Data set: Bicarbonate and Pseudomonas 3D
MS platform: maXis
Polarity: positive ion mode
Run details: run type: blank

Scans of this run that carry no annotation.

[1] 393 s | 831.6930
140.0822: 0.15; 184.0739: 1.00; 186.0849: 0.14; 203.1250: 0.17; 357.0269: 0.12; 381.0319: 0.15; 399.1738: 0.12; 426.8101: 0.15; 439.1985: 0.13; 465.0729: 0.12; 502.9698: 0.12; 540.8658: 0.16; 584.9889: 0.12; 625.1628: 0.15

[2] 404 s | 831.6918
140.1480: 0.14; 184.0744: 1.00; 184.1074: 0.15; 185.0768: 0.24; 261.9540: 0.14; 293.2131: 0.13; 337.1851: 0.12; 390.0401: 0.13; 391.1323: 0.13; 414.7767: 0.12; 419.2054: 0.13; 486.8244: 0.13; 615.3650: 0.13; 687.6562: 0.13

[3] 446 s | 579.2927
78.0082: 0.06; 170.1582: 0.06; 196.1042: 0.08; 210.1057: 0.06; 273.1550: 0.06; 301.1413: 1.00; 301.2148: 0.12; 302.1438: 0.31; 303.1481: 0.08; 307.2259: 0.08; 320.2622: 0.06; 321.2355: 0.07; 323.2074: 0.07; 327.1793: 0.07

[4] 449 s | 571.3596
130.9998: 0.14; 149.0229: 0.65; 160.0822: 0.14; 205.0836: 0.48; 244.1228: 0.15; 279.1602: 0.27; 291.2011: 0.14; 293.2109: 0.33; 297.2537: 0.21; 301.1399: 1.00; 302.1424: 0.36; 342.1719: 0.15; 367.1074: 0.17; 531.3528: 0.14

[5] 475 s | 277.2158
120.9721: 0.13; 121.0338: 0.10; 135.1202: 0.10; 146.1004: 0.09; 149.0252: 1.00; 151.0750: 0.13; 159.1202: 0.09; 175.0600: 0.08; 176.0636: 0.09; 200.0487: 0.08; 201.0537: 0.12; 206.0395: 0.09; 217.2008: 0.12; 277.2180: 0.08

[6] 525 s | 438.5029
101.0627: 0.12; 109.0982: 0.15; 121.1034: 0.13; 125.0699: 0.15; 143.0887: 0.11; 214.2549: 0.16; 233.1505: 0.15; 240.2773: 0.14; 242.2906: 0.14; 325.1291: 0.11; 338.2231: 0.14; 359.3334: 0.13; 415.3322: 0.12; 438.5030: 1.00

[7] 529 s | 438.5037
110.0993: 0.12; 137.1359: 0.12; 138.0850: 0.11; 157.0833: 0.10; 174.9892: 0.09; 203.1763: 0.10; 215.0822: 0.09; 240.0742: 0.09; 251.1203: 0.10; 303.2686: 0.10; 327.2260: 0.13; 349.3169: 0.09; 436.3128: 0.10; 438.5027: 1.00

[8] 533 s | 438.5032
85.0977: 0.13; 95.0905: 0.11; 132.1014: 0.12; 140.0685: 0.12; 162.1008: 0.13; 185.9803: 0.14; 209.1532: 0.15; 228.1432: 0.11; 241.1937: 0.12; 246.1679: 0.14; 296.2136: 0.11; 349.2243: 0.14; 375.3732: 0.12; 438.5055: 1.00

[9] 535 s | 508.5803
101.0688: 0.19; 118.0840: 0.12; 124.0903: 0.15; 125.0777: 0.13; 184.0792: 0.14; 190.0935: 0.13; 207.1855: 0.13; 216.1155: 0.12; 254.2264: 0.14; 282.0249: 0.12; 282.3086: 0.18; 286.3242: 0.15; 463.3690: 0.12; 508.5833: 1.00

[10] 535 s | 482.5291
121.0676: 0.08; 147.1284: 0.08; 149.1341: 0.08; 179.1448: 0.08; 210.9595: 0.08; 226.2541: 0.09; 237.1815: 0.07; 251.1424: 0.07; 254.2829: 0.32; 268.3018: 0.07; 308.9445: 0.07; 464.5209: 0.19; 480.5471: 0.20; 482.5269: 1.00

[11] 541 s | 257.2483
81.0716: 0.14; 104.0467: 0.11; 117.0601: 0.11; 119.0714: 0.12; 123.0803: 0.11; 130.0639: 0.22; 146.0605: 0.36; 147.0695: 0.39; 175.0636: 1.00; 186.0527: 0.15; 189.0807: 0.11; 204.0585: 0.11; 213.1014: 0.12; 242.1608: 0.13

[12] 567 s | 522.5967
98.0734: 0.02; 105.0725: 0.03; 118.0859: 0.02; 184.0741: 0.03; 217.7870: 0.02; 226.0337: 0.02; 258.2799: 0.03; 265.1716: 0.02; 270.3137: 0.05; 282.3272: 0.05; 404.2375: 0.03; 506.5323: 0.03; 520.5789: 0.08; 522.5960: 1.00

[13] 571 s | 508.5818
86.1000: 0.08; 93.0697: 0.10; 97.0682: 0.08; 178.0900: 0.09; 191.1748: 0.08; 201.1356: 0.09; 254.2881: 0.20; 255.2733: 0.09; 258.2867: 0.17; 295.1775: 0.08; 464.5377: 0.13; 475.5360: 0.08; 492.5487: 0.11; 508.5814: 1.00

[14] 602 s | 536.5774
84.0810: 0.08; 101.0713: 0.14; 110.1013: 0.07; 193.8667: 0.07; 254.2825: 0.07; 266.2871: 0.07; 282.2779: 0.10; 282.3170: 0.17; 284.2939: 0.12; 445.2853: 0.07; 448.3317: 0.07; 520.5981: 0.08; 533.3724: 0.07; 536.5783: 1.00

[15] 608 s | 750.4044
132.1011: 0.11; 184.0735: 1.00; 186.0832: 0.11; 193.1893: 0.10; 375.2919: 0.10; 605.5464: 0.31; 606.5537: 0.42; 607.5577: 0.17; 609.5235: 0.15; 709.3804: 0.60; 710.3807: 0.41; 711.3823: 0.44; 712.3818: 0.15; 748.6051: 0.16

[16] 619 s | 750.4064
129.8804: 0.19; 184.0754: 0.75; 185.0782: 0.15; 267.2625: 0.15; 279.2338: 0.18; 605.5458: 0.26; 606.5576: 0.39; 607.5499: 0.18; 694.4446: 0.15; 709.3766: 1.00; 710.3826: 0.53; 711.3852: 0.48; 712.3840: 0.19; 747.5618: 0.15

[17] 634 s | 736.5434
94.0735: 0.14; 108.0688: 0.15; 120.9655: 0.18; 184.0739: 1.00; 185.0778: 0.17; 290.0769: 0.14; 559.8322: 0.15; 575.7806: 0.14; 577.5060: 0.17; 598.4932: 0.27; 599.5266: 0.14; 599.5330: 0.19; 607.3747: 0.15; 663.4489: 0.18

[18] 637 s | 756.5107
94.0675: 0.11; 184.0732: 1.00; 186.0692: 0.08; 496.2717: 0.07; 526.6288: 0.08; 551.3312: 0.12; 552.3320: 0.10; 576.5762: 0.08; 607.1867: 0.08; 607.3911: 0.28; 608.3901: 0.18; 609.3831: 0.10; 663.4467: 0.28; 664.5215: 0.07

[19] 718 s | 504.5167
88.0797: 0.20; 93.0470: 0.23; 123.1160: 0.19; 186.1868: 0.22; 249.1529: 0.18; 250.2146: 0.18; 256.2646: 0.46; 270.3186: 0.28; 280.7186: 0.22; 284.2965: 0.31; 378.3067: 0.18; 478.5290: 0.19; 488.4906: 0.21; 504.5165: 1.00

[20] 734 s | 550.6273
142.9435: 0.12; 167.1556: 0.12; 240.2679: 0.12; 254.2889: 0.18; 255.2838: 0.13; 268.2999: 0.25; 282.3202: 0.37; 482.5344: 0.17; 492.5501: 0.15; 508.5448: 1.00; 509.5489: 0.52; 510.5855: 0.12; 548.5783: 0.13; 550.6225: 0.55

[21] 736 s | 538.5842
123.1176: 0.15; 254.2847: 0.30; 256.2647: 0.16; 264.2611: 0.14; 282.2727: 0.22; 282.3192: 0.25; 283.2877: 0.15; 284.2938: 0.52; 286.3122: 0.25; 340.2069: 0.14; 480.5108: 0.18; 492.5599: 0.14; 536.5757: 1.00; 538.5873: 0.52

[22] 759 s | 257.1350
117.0448: 0.10; 119.0686: 0.11; 146.0609: 0.38; 147.0662: 0.38; 150.0991: 0.09; 161.0467: 0.10; 170.0620: 0.10; 174.0574: 0.15; 175.0622: 1.00; 186.0560: 0.22; 188.0677: 0.20; 214.1150: 0.13; 241.1313: 0.09; 242.1634: 0.09

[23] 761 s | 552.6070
167.0811: 0.16; 254.2859: 0.34; 268.3026: 0.22; 270.3075: 0.17; 282.3139: 0.40; 283.3157: 0.18; 464.5182: 0.25; 465.5251: 0.16; 483.5251: 0.17; 508.5487: 0.73; 509.5515: 0.40; 534.5510: 0.24; 550.6310: 1.00; 552.6110: 0.23

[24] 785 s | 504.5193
84.0413: 0.33; 107.0918: 0.42; 149.1152: 0.46; 203.0638: 0.31; 212.1428: 0.33; 244.0710: 0.42; 256.2694: 0.38; 335.2042: 0.35; 436.3351: 0.37; 443.4395: 0.38; 466.3752: 0.36; 488.1483: 0.36; 502.4663: 0.40; 504.5164: 1.00

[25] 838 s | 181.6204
97.9681: 1.00; 98.9415: 0.11; 99.9396: 0.15; 99.9705: 0.12; 100.9324: 0.18; 111.9699: 0.12; 113.9623: 0.23; 117.9480: 0.11; 118.0017: 0.12; 118.9414: 0.37; 125.9661: 0.18; 128.9475: 0.15; 132.9706: 0.12; 140.1175: 0.13
